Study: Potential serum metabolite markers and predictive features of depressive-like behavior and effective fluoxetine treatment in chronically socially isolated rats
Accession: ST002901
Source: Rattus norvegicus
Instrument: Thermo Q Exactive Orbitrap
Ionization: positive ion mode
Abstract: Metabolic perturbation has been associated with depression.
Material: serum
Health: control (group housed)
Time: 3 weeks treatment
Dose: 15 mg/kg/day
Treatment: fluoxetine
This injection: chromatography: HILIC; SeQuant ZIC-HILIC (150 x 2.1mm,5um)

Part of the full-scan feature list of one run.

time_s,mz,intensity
648,86.0598,3.9e5
648,146.9801,3.7e5
648,103.0864,3.5e5
648,108.0679,3.5e5
648,148.0965,2.4e5
648,171.1489,2.0e5
648,209.0535,1.7e5
648,168.0383,1.5e5
648,220.0882,1.3e5
648,189.0518,1.3e5
648,266.1081,1.2e5
648,146.1649,1.2e5
648,195.1221,1.1e5
648,225.0863,1.1e5
648,69.0447,9.6e4
648,84.0657,7.8e4
648,125.1071,6.6e4
648,83.0807,4.7e4
648,85.0605,4.1e4
648,222.0851,4.0e4
648,73.0840,3.6e4
651,182.9848,7.2e5
651,67.0417,2.8e5
651,544.3378,1.0e5
654,61.0398,6.8e5
654,83.0577,6.5e5
654,70.0651,5.2e5
654,154.9898,2.3e5
654,138.9948,2.0e5
654,197.0004,1.7e5
654,153.0657,1.2e5
654,83.0514,9.6e4
657,144.0650,5.6e5
657,134.0811,4.5e5
657,60.0802,3.4e5
657,85.0281,3.3e5
657,100.1112,1.3e5
657,85.0265,8.6e4
661,162.1252,8.7e5
661,162.1316,5.9e5
